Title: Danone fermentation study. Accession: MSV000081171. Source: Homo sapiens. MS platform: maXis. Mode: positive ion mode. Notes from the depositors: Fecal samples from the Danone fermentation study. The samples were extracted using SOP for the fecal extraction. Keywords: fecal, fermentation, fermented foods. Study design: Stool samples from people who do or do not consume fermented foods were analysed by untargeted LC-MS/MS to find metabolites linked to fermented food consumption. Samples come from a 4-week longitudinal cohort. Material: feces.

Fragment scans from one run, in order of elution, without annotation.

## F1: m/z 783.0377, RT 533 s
{"peakList": [[87.045, 33], [99.080, 21], [200.123, 12], [203.125, 10], [226.950, 36], [255.154, 10], [316.205, 11], [337.118, 12], [357.197, 14], [473.275, 13], [589.367, 18], [592.370, 19], [705.416, 12], [719.489, 13], [733.475, 14], [733.519, 11], [740.013, 21], [756.475, 12], [762.517, 100], [763.015, 72], [763.508, 57], [764.174, 25], [764.528, 25], [778.989, 14], [779.187, 12], [779.511, 30], [780.522, 30], [780.870, 13], [781.001, 12], [781.053, 14], [783.040, 87]]}

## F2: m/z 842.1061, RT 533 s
{"peakList": [[117.092, 63], [158.962, 38], [186.061, 20], [197.114, 24], [226.951, 98], [312.369, 22], [331.209, 22], [336.923, 28], [365.127, 29], [389.241, 29], [430.908, 24], [447.305, 27], [563.380, 27], [585.529, 23], [619.406, 24], [677.455, 21], [702.878, 24], [822.222, 35], [822.556, 69], [822.902, 43], [823.567, 32], [825.287, 20], [835.070, 21], [837.207, 26], [839.592, 43], [840.141, 21], [842.104, 100]]}

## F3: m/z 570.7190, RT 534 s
{"peakList": [[81.032, 2], [90.978, 2], [117.089, 2], [158.967, 2], [186.124, 3], [200.947, 2], [233.175, 2], [247.835, 2], [311.296, 1], [336.926, 2], [362.928, 2], [431.911, 2], [502.584, 1], [506.336, 2], [532.793, 1], [563.387, 1], [565.864, 1], [566.075, 2], [567.371, 1], [567.444, 1], [567.565, 4], [568.578, 3], [570.720, 100]]}

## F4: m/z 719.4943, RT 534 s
{"peakList": [[81.026, 2], [117.121, 2], [140.079, 2], [157.119, 3], [184.887, 4], [206.141, 2], [226.944, 2], [233.173, 1], [235.163, 1], [293.201, 2], [311.194, 2], [322.886, 1], [362.925, 2], [378.816, 2], [379.921, 2], [406.311, 2], [441.331, 2], [446.716, 2], [456.833, 2], [501.906, 2], [507.342, 1], [534.360, 2], [551.380, 2], [682.485, 3], [693.098, 2], [698.966, 3], [707.328, 2], [717.007, 5], [717.521, 4], [717.592, 1], [719.494, 100]]}

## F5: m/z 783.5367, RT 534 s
{"peakList": [[87.044, 78], [90.975, 20], [158.964, 17], [184.885, 22], [204.132, 18], [226.957, 32], [229.137, 16], [287.177, 21], [346.790, 17], [362.940, 15], [533.335, 22], [564.962, 16], [646.420, 18], [702.837, 15], [733.496, 33], [733.986, 19], [734.011, 18], [734.480, 21], [740.011, 16], [740.499, 23], [762.512, 77], [763.017, 100], [763.515, 70], [763.858, 17], [764.017, 19], [764.193, 63], [764.534, 48], [766.272, 20], [779.951, 15], [780.526, 46], [780.572, 33], [781.496, 15], [781.709, 17], [783.538, 82]]}

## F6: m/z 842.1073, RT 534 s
{"peakList": [[81.031, 17], [90.980, 27], [117.089, 33], [158.962, 18], [173.116, 16], [175.131, 30], [184.889, 21], [198.125, 18], [200.950, 35], [226.950, 64], [233.172, 17], [320.864, 17], [360.259, 16], [362.928, 31], [391.259, 16], [447.287, 20], [447.318, 16], [621.427, 21], [756.987, 20], [780.522, 17], [822.225, 35], [822.565, 85], [827.040, 18], [839.241, 25], [839.577, 54], [839.931, 35], [840.270, 19], [842.107, 100]]}

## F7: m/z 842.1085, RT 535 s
{"peakList": [[87.044, 28], [117.091, 17], [158.963, 16], [200.951, 16], [215.143, 15], [226.952, 75], [294.936, 15], [331.206, 12], [363.921, 13], [389.255, 19], [447.290, 29], [505.330, 22], [563.382, 19], [619.405, 21], [621.393, 15], [737.498, 14], [763.849, 13], [795.538, 12], [838.522, 21], [839.024, 18], [839.573, 14], [839.645, 26], [842.107, 100]]}

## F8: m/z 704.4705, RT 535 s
{"peakList": [[81.030, 3], [90.980, 3], [158.964, 6], [197.074, 3], [198.121, 3], [206.146, 4], [226.948, 20], [231.043, 4], [242.850, 3], [362.844, 6], [362.930, 8], [365.132, 8], [404.913, 4], [417.268, 4], [430.917, 11], [487.297, 3], [498.865, 5], [498.907, 7], [559.349, 3], [566.901, 4], [582.865, 3], [622.872, 3], [643.508, 3], [644.097, 3], [647.434, 4], [660.455, 6], [670.950, 4], [671.407, 3], [682.477, 3], [696.470, 3], [701.476, 3], [701.988, 7], [702.522, 4], [702.639, 3], [704.469, 100]]}

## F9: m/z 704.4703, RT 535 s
{"peakList": [[90.977, 4], [99.080, 5], [115.078, 4], [157.118, 5], [158.951, 3], [158.963, 4], [162.998, 4], [175.036, 3], [216.921, 4], [226.898, 3], [226.953, 17], [233.176, 3], [235.167, 3], [284.809, 7], [293.197, 4], [337.117, 3], [346.792, 5], [353.200, 4], [362.934, 5], [365.133, 6], [392.248, 3], [427.302, 3], [430.913, 7], [493.329, 4], [498.888, 4], [540.369, 3], [566.876, 5], [647.231, 3], [660.453, 3], [669.472, 4], [681.974, 4], [687.711, 3], [701.411, 3], [701.992, 13], [702.500, 21], [704.469, 100]]}

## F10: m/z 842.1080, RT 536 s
{"peakList": [[117.088, 23], [158.963, 27], [184.885, 12], [226.951, 68], [273.182, 25], [389.260, 14], [445.280, 22], [447.278, 14], [503.315, 16], [505.338, 18], [566.890, 28], [619.380, 13], [621.425, 17], [664.769, 12], [679.458, 23], [793.538, 18], [795.557, 15], [822.570, 26], [822.904, 15], [833.583, 12], [835.092, 12], [839.534, 14], [839.601, 12], [842.102, 100]]}

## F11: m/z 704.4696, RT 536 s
{"peakList": [[115.077, 2], [137.110, 2], [141.150, 2], [157.120, 6], [158.965, 5], [177.125, 3], [226.951, 19], [252.877, 2], [294.947, 3], [313.204, 2], [337.108, 4], [352.805, 2], [362.858, 2], [362.929, 7], [365.145, 3], [366.135, 2], [383.197, 2], [430.910, 11], [454.659, 3], [498.901, 3], [566.904, 3], [614.467, 2], [647.707, 2], [669.413, 2], [669.938, 2], [681.460, 4], [681.808, 2], [682.467, 2], [683.929, 3], [701.491, 2], [701.992, 10], [702.439, 3], [702.505, 8], [702.552, 2], [702.939, 2], [704.471, 100]]}

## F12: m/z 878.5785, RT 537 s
{"peakList": [[99.080, 4], [158.965, 12], [184.894, 6], [216.918, 4], [226.959, 12], [271.956, 4], [273.088, 5], [278.259, 4], [311.217, 6], [335.850, 4], [350.208, 4], [384.141, 4], [641.425, 4], [679.294, 4], [685.779, 4], [728.517, 6], [745.188, 4], [745.546, 4], [764.523, 4], [822.568, 7], [828.573, 4], [836.072, 4], [843.583, 5], [844.071, 21], [844.255, 4], [844.589, 94], [844.652, 12], [845.090, 100], [845.211, 4], [845.478, 11], [845.587, 49], [846.093, 15], [846.592, 9], [847.100, 5], [855.247, 4], [876.983, 5]]}

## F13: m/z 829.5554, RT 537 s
{"peakList": [[87.045, 13], [115.077, 14], [117.091, 34], [173.126, 9], [175.132, 28], [186.124, 24], [215.146, 21], [226.950, 29], [233.154, 11], [252.879, 9], [273.180, 9], [274.187, 10], [284.812, 10], [302.210, 17], [331.204, 19], [352.807, 15], [360.246, 14], [362.925, 11], [389.247, 14], [409.787, 13], [445.271, 10], [447.288, 14], [489.681, 10], [505.340, 30], [514.701, 10], [622.416, 17], [680.453, 12], [738.516, 11], [764.187, 18], [795.536, 12], [798.339, 10], [807.044, 25], [816.558, 12], [826.744, 10], [827.570, 17], [829.562, 100]]}

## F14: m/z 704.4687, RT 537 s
{"peakList": [[81.031, 2], [82.944, 2], [144.077, 1], [157.124, 4], [158.962, 3], [184.890, 5], [202.769, 2], [206.139, 2], [226.955, 9], [235.162, 2], [244.165, 1], [265.962, 2], [307.714, 2], [346.791, 2], [362.926, 3], [365.137, 7], [412.264, 2], [430.912, 8], [447.725, 2], [498.905, 2], [522.877, 2], [566.863, 3], [566.895, 3], [592.858, 2], [653.933, 2], [681.433, 2], [681.469, 3], [690.947, 1], [698.167, 2], [700.458, 1], [700.982, 2], [701.988, 8], [702.400, 2], [702.499, 8], [702.655, 2], [704.469, 100]]}

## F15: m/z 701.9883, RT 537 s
{"peakList": [[81.023, 11], [81.072, 10], [87.045, 12], [90.976, 33], [112.112, 11], [126.119, 11], [157.124, 17], [158.966, 23], [184.889, 19], [226.952, 77], [309.142, 11], [337.099, 15], [362.924, 24], [365.140, 31], [371.214, 11], [382.905, 11], [427.263, 11], [430.868, 11], [430.913, 49], [498.913, 11], [544.375, 13], [548.852, 11], [553.795, 12], [566.893, 14], [653.459, 11], [660.446, 10], [666.196, 14], [670.437, 16], [681.468, 28], [698.455, 79], [698.953, 100], [699.455, 75], [699.883, 13], [699.959, 29], [700.036, 11], [701.996, 16]]}

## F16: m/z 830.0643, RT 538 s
{"peakList": [[90.976, 12], [99.076, 16], [101.096, 13], [115.074, 9], [117.089, 16], [175.132, 18], [215.155, 18], [226.953, 29], [233.179, 12], [244.165, 35], [273.188, 13], [284.814, 10], [311.213, 8], [320.866, 8], [337.112, 9], [389.255, 12], [414.781, 9], [418.289, 9], [421.955, 10], [445.277, 12], [447.323, 8], [488.876, 8], [563.385, 18], [621.419, 12], [624.754, 9], [635.881, 8], [679.447, 11], [758.426, 9], [778.044, 8], [806.056, 11], [806.560, 11], [827.083, 11], [827.571, 11], [828.073, 11], [828.255, 8], [830.065, 100]]}

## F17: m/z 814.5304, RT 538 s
{"peakList": [[87.045, 29], [117.093, 38], [157.121, 28], [158.962, 34], [175.133, 29], [184.888, 34], [226.951, 38], [229.139, 30], [252.877, 46], [337.107, 33], [365.131, 28], [425.828, 25], [444.277, 35], [456.863, 29], [466.696, 25], [587.547, 34], [612.904, 27], [678.599, 100], [679.609, 46], [747.561, 40], [763.011, 29], [763.509, 63], [764.089, 26], [764.200, 37], [764.530, 30], [771.338, 29], [785.531, 31], [791.525, 38], [792.031, 63], [792.549, 34], [799.175, 27], [807.630, 27], [810.904, 25], [812.058, 70], [812.563, 93], [813.013, 28]]}

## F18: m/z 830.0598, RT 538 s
{"peakList": [[81.032, 6], [90.978, 6], [115.080, 8], [117.091, 14], [157.115, 9], [158.964, 11], [175.134, 9], [186.121, 8], [215.135, 7], [216.923, 10], [226.949, 31], [244.165, 12], [264.184, 8], [273.185, 11], [284.814, 7], [302.715, 9], [331.230, 10], [360.243, 6], [389.251, 7], [414.872, 6], [420.889, 8], [498.914, 6], [505.341, 11], [506.328, 7], [563.364, 12], [621.411, 7], [737.491, 8], [755.133, 6], [793.527, 6], [795.562, 7], [806.550, 15], [807.064, 8], [827.088, 9], [827.567, 12], [828.551, 43], [830.067, 100]]}

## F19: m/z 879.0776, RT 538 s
{"peakList": [[90.975, 11], [158.967, 7], [171.004, 5], [226.947, 16], [237.200, 5], [252.882, 5], [311.239, 7], [362.923, 11], [473.152, 4], [505.118, 4], [540.885, 5], [587.543, 6], [588.492, 5], [607.951, 4], [738.798, 5], [744.848, 5], [746.945, 4], [777.582, 5], [812.282, 5], [816.593, 7], [843.524, 5], [844.078, 19], [844.584, 76], [844.919, 8], [845.015, 15], [845.083, 100], [845.499, 5], [845.575, 34], [846.097, 29], [846.585, 7], [855.583, 7], [862.734, 5], [879.072, 6]]}

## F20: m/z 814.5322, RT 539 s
{"peakList": [[116.146, 1], [157.108, 2], [226.950, 7], [235.157, 3], [284.826, 1], [287.185, 2], [322.883, 2], [359.202, 1], [362.928, 2], [415.235, 2], [496.839, 2], [525.351, 2], [587.552, 3], [674.754, 1], [678.589, 3], [679.606, 3], [721.404, 1], [748.589, 2], [757.016, 2], [760.412, 2], [761.640, 2], [762.510, 3], [764.209, 2], [764.541, 3], [764.873, 2], [785.509, 4], [791.530, 11], [792.037, 6], [792.521, 2], [796.617, 2], [810.515, 2], [810.632, 2], [811.752, 2], [812.064, 7], [812.568, 8], [814.536, 100]]}

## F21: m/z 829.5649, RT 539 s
{"peakList": [[87.043, 8], [99.078, 12], [117.087, 7], [157.102, 7], [158.966, 9], [175.135, 5], [186.125, 10], [215.147, 14], [226.950, 16], [242.846, 5], [244.164, 12], [311.718, 5], [331.233, 9], [352.800, 7], [362.932, 8], [389.251, 8], [447.287, 5], [447.793, 5], [505.333, 10], [587.542, 5], [692.731, 5], [737.502, 10], [738.498, 6], [775.539, 5], [777.529, 6], [795.547, 5], [805.552, 6], [806.036, 6], [806.555, 9], [807.065, 11], [807.556, 7], [826.752, 7], [827.093, 9], [827.581, 6], [827.908, 6], [829.558, 100]]}

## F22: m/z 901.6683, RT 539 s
{"peakList": [[81.033, 4], [90.976, 4], [158.962, 5], [205.047, 4], [216.920, 9], [226.954, 25], [249.153, 4], [346.792, 4], [362.925, 9], [368.808, 4], [430.918, 11], [449.330, 6], [566.896, 5], [587.551, 100], [587.620, 4], [588.497, 6], [588.549, 42], [589.387, 4], [589.547, 9], [609.802, 4], [791.517, 4], [814.535, 6], [815.022, 13], [815.536, 5], [816.042, 6], [823.972, 4], [841.580, 4], [849.623, 5], [880.269, 6], [880.970, 4], [898.167, 5], [898.907, 4], [899.263, 4], [899.601, 6], [899.652, 5], [899.969, 7]]}

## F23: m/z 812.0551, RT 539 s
{"peakList": [[87.045, 38], [90.976, 18], [158.962, 17], [184.889, 36], [226.950, 31], [242.846, 14], [247.175, 18], [252.878, 17], [338.104, 18], [341.194, 22], [363.845, 13], [364.246, 14], [415.237, 14], [443.279, 16], [455.129, 13], [486.316, 17], [498.901, 14], [516.352, 17], [554.872, 17], [678.601, 55], [679.609, 23], [707.469, 15], [727.466, 18], [762.510, 15], [763.012, 27], [764.848, 17], [765.193, 25], [791.539, 59], [792.025, 30], [792.530, 51], [793.042, 15], [806.562, 25], [808.029, 22], [808.577, 20], [809.505, 17], [812.061, 100]]}

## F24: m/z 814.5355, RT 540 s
{"peakList": [[87.044, 4], [143.108, 1], [195.094, 1], [245.048, 1], [253.851, 1], [267.181, 1], [313.202, 1], [316.210, 1], [346.784, 1], [355.241, 1], [371.274, 1], [453.535, 1], [457.279, 1], [640.430, 1], [678.599, 4], [679.558, 1], [679.605, 2], [742.519, 1], [760.177, 1], [762.500, 1], [763.025, 1], [763.858, 1], [764.194, 3], [764.861, 1], [769.035, 1], [783.214, 1], [791.535, 10], [792.029, 5], [792.538, 2], [807.507, 1], [810.555, 1], [812.061, 8], [812.499, 1], [812.564, 10], [812.635, 1], [814.536, 100]]}

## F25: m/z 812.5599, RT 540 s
{"peakList": [[81.033, 30], [87.045, 55], [183.111, 13], [184.891, 27], [215.156, 14], [218.920, 19], [226.950, 35], [229.142, 20], [241.104, 18], [249.164, 17], [258.153, 20], [299.159, 20], [335.201, 12], [371.241, 22], [438.290, 22], [563.377, 14], [678.606, 57], [736.182, 15], [762.494, 23], [763.011, 22], [763.518, 25], [764.220, 29], [764.521, 17], [764.839, 13], [764.896, 13], [766.488, 16], [769.038, 22], [791.537, 100], [792.030, 98], [792.521, 21], [793.047, 23], [806.213, 12], [808.551, 20], [809.320, 15], [809.554, 14], [812.561, 78]]}

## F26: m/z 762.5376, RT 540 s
{"peakList": [[184.884, 53], [200.952, 65], [226.955, 59], [305.869, 63], [313.203, 66], [383.930, 73], [391.266, 52], [409.276, 70], [427.934, 100], [438.283, 71], [447.296, 58], [456.830, 52], [467.317, 99], [496.318, 51], [563.378, 63], [699.498, 52], [727.469, 88], [735.480, 52], [744.854, 98], [757.186, 75], [759.027, 63], [759.479, 64], [760.529, 78], [761.027, 51]]}

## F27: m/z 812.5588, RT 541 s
{"peakList": [[81.033, 10], [87.043, 41], [145.081, 19], [184.893, 9], [203.130, 13], [226.955, 20], [233.169, 11], [241.102, 12], [255.156, 9], [337.102, 15], [399.238, 9], [438.293, 11], [451.266, 12], [567.386, 10], [678.603, 17], [762.510, 23], [763.026, 10], [763.524, 12], [763.865, 9], [764.198, 10], [764.541, 13], [764.869, 13], [765.185, 9], [765.493, 10], [768.517, 16], [769.030, 10], [791.531, 100], [792.033, 71], [792.540, 53], [808.536, 16], [809.557, 18], [810.550, 10], [812.567, 83]]}

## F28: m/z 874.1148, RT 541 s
{"peakList": [[101.097, 5], [117.090, 8], [158.965, 18], [175.131, 7], [200.950, 10], [226.952, 42], [267.176, 8], [273.187, 5], [303.031, 5], [313.036, 6], [362.925, 6], [438.282, 5], [467.814, 9], [498.903, 8], [559.515, 9], [593.284, 13], [679.611, 5], [728.512, 8], [764.162, 5], [786.512, 6], [787.044, 7], [795.533, 7], [807.784, 5], [811.588, 6], [843.571, 7], [844.579, 26], [845.083, 19], [845.581, 20], [846.097, 5], [870.594, 7], [871.107, 7], [871.599, 6], [871.647, 6], [872.115, 7], [872.595, 17], [874.107, 100]]}

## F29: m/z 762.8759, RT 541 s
{"peakList": [[81.031, 36], [87.045, 51], [99.081, 34], [158.964, 41], [216.927, 39], [226.952, 100], [247.823, 45], [252.877, 38], [258.165, 35], [331.207, 33], [429.282, 30], [497.337, 34], [621.408, 32], [679.469, 33], [691.962, 31], [727.442, 31], [737.318, 34], [737.501, 66], [744.037, 31], [745.190, 45]]}

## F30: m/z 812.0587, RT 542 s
{"peakList": [[87.044, 52], [117.093, 15], [139.074, 17], [159.140, 13], [200.117, 17], [226.951, 24], [287.185, 15], [299.158, 12], [337.095, 19], [389.251, 12], [415.225, 17], [417.243, 17], [514.834, 12], [587.553, 12], [678.606, 26], [679.605, 13], [705.438, 13], [748.509, 20], [762.507, 33], [763.013, 26], [764.531, 12], [764.881, 11], [765.211, 11], [765.764, 12], [768.525, 17], [768.559, 18], [791.537, 100], [792.041, 61], [792.542, 41], [793.040, 20], [808.555, 13], [809.523, 14], [809.577, 13], [809.649, 17], [810.081, 13], [812.062, 71]]}

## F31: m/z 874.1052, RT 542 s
{"peakList": [[158.965, 3], [189.046, 2], [216.926, 4], [226.954, 21], [307.198, 2], [362.928, 3], [363.904, 3], [380.251, 4], [430.912, 5], [447.278, 2], [467.310, 2], [502.955, 2], [533.273, 2], [543.430, 3], [559.521, 3], [566.884, 3], [583.932, 3], [587.546, 4], [633.426, 2], [641.448, 2], [669.471, 2], [720.505, 3], [763.864, 2], [786.515, 3], [795.567, 4], [844.570, 7], [845.089, 6], [845.581, 4], [870.609, 5], [871.117, 4], [871.583, 3], [871.629, 5], [872.587, 11], [874.105, 100]]}

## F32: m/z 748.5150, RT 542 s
{"peakList": [[87.044, 7], [135.006, 4], [184.889, 5], [200.959, 5], [226.947, 5], [240.967, 3], [243.948, 3], [255.157, 3], [284.806, 3], [336.869, 3], [362.921, 4], [407.300, 3], [472.725, 3], [608.872, 3], [672.765, 3], [678.602, 21], [679.601, 7], [680.608, 3], [708.778, 3], [719.773, 3], [743.519, 3], [744.314, 3], [744.504, 5], [744.711, 5], [744.843, 38], [744.999, 3], [745.178, 100], [745.511, 40], [745.844, 26], [746.025, 6], [746.167, 9], [746.468, 4], [746.531, 10], [746.836, 3], [748.514, 74]]}

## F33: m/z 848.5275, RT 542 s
{"peakList": [[158.963, 2], [226.951, 5], [352.812, 2], [642.458, 2], [678.610, 4], [791.529, 3], [814.539, 39], [815.038, 19], [815.542, 10], [816.033, 4], [822.248, 3], [822.568, 2], [844.089, 4], [844.584, 89], [844.738, 3], [845.085, 100], [845.193, 4], [845.292, 2], [845.404, 3], [845.438, 4], [845.587, 61], [846.086, 32], [846.575, 9]]}

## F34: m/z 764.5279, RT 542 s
{"peakList": [[99.085, 1], [101.070, 2], [101.095, 1], [175.132, 1], [186.123, 1], [215.147, 2], [226.949, 5], [244.166, 1], [305.872, 2], [331.226, 1], [362.932, 2], [383.265, 1], [402.946, 1], [409.262, 2], [430.911, 2], [438.292, 1], [466.658, 1], [467.805, 2], [496.337, 2], [554.880, 2], [583.399, 2], [679.460, 2], [744.830, 2], [745.193, 2], [761.852, 2], [761.926, 1], [762.192, 4], [762.534, 10], [762.876, 5], [764.528, 100]]}

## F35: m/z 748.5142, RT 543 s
{"peakList": [[81.032, 4], [101.100, 3], [117.090, 4], [137.107, 3], [158.967, 4], [166.095, 4], [184.883, 4], [195.145, 4], [200.946, 4], [203.129, 3], [226.952, 7], [243.951, 5], [258.163, 3], [259.845, 3], [423.266, 4], [447.926, 4], [474.969, 3], [622.417, 3], [669.469, 4], [669.912, 3], [678.612, 16], [679.605, 17], [707.388, 4], [744.848, 33], [744.966, 3], [745.178, 49], [745.434, 4], [745.509, 32], [745.849, 14], [746.041, 6], [746.179, 8], [746.532, 10], [746.592, 4], [748.513, 100]]}

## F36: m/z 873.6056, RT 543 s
{"peakList": [[117.090, 2], [216.922, 3], [226.950, 8], [265.960, 2], [326.897, 2], [337.099, 2], [341.194, 2], [353.085, 2], [381.919, 2], [389.239, 2], [430.919, 4], [487.214, 2], [546.847, 2], [566.887, 2], [587.558, 3], [593.267, 4], [593.316, 2], [634.873, 2], [641.439, 2], [670.975, 2], [740.559, 2], [793.523, 4], [795.539, 3], [822.571, 2], [836.580, 2], [844.586, 8], [845.074, 3], [848.687, 2], [870.622, 2], [871.129, 4], [871.385, 2], [871.560, 4], [871.620, 8], [871.678, 3], [871.910, 3], [873.600, 100]]}

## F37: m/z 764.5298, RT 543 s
{"peakList": [[99.079, 2], [101.070, 2], [158.964, 1], [216.915, 1], [226.950, 4], [233.171, 2], [244.168, 2], [305.868, 1], [306.879, 1], [331.211, 1], [409.272, 1], [430.912, 2], [461.332, 1], [467.311, 1], [496.327, 2], [563.379, 1], [621.416, 2], [744.853, 2], [745.169, 1], [761.180, 1], [761.855, 1], [762.195, 3], [762.539, 5], [762.878, 8], [763.030, 2], [764.526, 100]]}

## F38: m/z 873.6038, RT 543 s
{"peakList": [[90.976, 1], [117.091, 2], [158.962, 4], [184.886, 2], [186.122, 3], [187.009, 1], [200.946, 2], [216.925, 1], [226.950, 8], [228.820, 1], [247.831, 2], [302.209, 2], [362.928, 4], [430.918, 2], [431.916, 1], [447.295, 2], [498.915, 2], [593.275, 3], [603.412, 2], [638.248, 1], [710.822, 2], [719.497, 1], [786.517, 1], [796.547, 1], [835.570, 2], [841.012, 1], [844.582, 1], [845.072, 3], [862.242, 1], [869.839, 1], [870.093, 1], [871.125, 6], [871.178, 3], [871.572, 3], [871.628, 11], [873.603, 100]]}

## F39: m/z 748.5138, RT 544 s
{"peakList": [[117.094, 3], [164.894, 2], [184.889, 3], [200.123, 3], [226.946, 3], [241.048, 2], [284.812, 3], [337.106, 2], [410.847, 2], [429.286, 3], [452.782, 2], [493.134, 2], [603.422, 2], [678.601, 14], [679.607, 6], [680.606, 2], [689.186, 3], [735.492, 2], [737.034, 4], [744.516, 4], [744.771, 2], [744.836, 24], [745.083, 2], [745.178, 41], [745.367, 4], [745.508, 28], [745.838, 12], [746.027, 4], [746.187, 7], [746.540, 6], [748.511, 100]]}

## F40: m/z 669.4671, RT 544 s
{"peakList": [[78.104, 5], [80.947, 4], [90.975, 7], [101.069, 10], [128.951, 5], [158.960, 13], [197.110, 5], [200.968, 5], [226.950, 35], [267.094, 5], [301.229, 5], [337.100, 7], [362.923, 11], [363.931, 6], [365.135, 6], [385.267, 5], [430.909, 7], [578.375, 4], [581.345, 5], [607.889, 4], [610.223, 6], [615.735, 4], [634.866, 4], [646.427, 7], [665.638, 8], [665.955, 28], [666.208, 35], [666.267, 5], [666.460, 24], [666.698, 14], [666.777, 15], [666.961, 12], [667.102, 6], [667.200, 4], [667.457, 12], [669.467, 100]]}
